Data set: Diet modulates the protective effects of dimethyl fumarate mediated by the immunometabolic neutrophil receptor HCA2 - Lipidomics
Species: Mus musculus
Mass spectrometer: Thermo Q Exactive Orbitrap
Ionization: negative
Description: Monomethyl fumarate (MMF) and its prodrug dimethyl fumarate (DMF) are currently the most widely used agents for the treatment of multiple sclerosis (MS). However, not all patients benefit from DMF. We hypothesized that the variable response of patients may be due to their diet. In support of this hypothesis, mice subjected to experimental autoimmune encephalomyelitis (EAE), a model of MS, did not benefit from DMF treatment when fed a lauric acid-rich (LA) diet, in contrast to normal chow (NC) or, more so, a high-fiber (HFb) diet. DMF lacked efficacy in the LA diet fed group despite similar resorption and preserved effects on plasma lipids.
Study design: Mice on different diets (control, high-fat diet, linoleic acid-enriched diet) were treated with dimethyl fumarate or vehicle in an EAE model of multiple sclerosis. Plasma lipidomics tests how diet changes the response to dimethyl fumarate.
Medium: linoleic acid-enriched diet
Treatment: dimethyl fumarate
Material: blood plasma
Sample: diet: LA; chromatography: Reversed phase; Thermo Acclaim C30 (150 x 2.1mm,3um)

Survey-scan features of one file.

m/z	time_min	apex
2651.576	8.04	9.7e4
1902.010	8.04	9.4e4
2709.549	8.04	8.3e4
1937.035	8.04	8.3e4
1187.419	8.04	8.2e4
2675.572	8.04	7.9e4
2006.037	8.04	7.5e4
684.543	8.09	9.2e5
730.549	8.09	9.2e5
1019.511	8.09	6.5e5
1030.524	8.09	5.8e5
1616.081	8.09	4.5e5
1087.497	8.09	4.0e5
1098.511	8.09	2.8e5
708.520	8.09	2.6e5
1684.060	8.09	2.1e5
774.573	8.09	1.7e5
880.533	8.09	1.7e5
1720.076	8.09	1.6e5
1752.044	8.09	1.5e5
1155.484	8.09	1.5e5
1819.030	8.09	1.4e5
405.189	8.09	1.3e5
1176.453	8.09	1.2e5
1880.068	8.09	1.0e5
1234.486	8.09	9.3e4
509.458	8.09	9.0e4
1589.062	8.09	8.9e4
1047.512	8.09	5.9e4
969.494	8.15	4.9e5
1037.482	8.15	3.2e5
968.563	8.15	3.1e5
719.489	8.15	2.9e5
933.445	8.15	2.1e5
782.499	8.15	2.1e5
1166.499	8.15	1.4e5
1036.552	8.15	1.3e5
1888.028	8.15	9.7e4
821.581	8.15	9.0e4
361.163	8.21	3.3e5
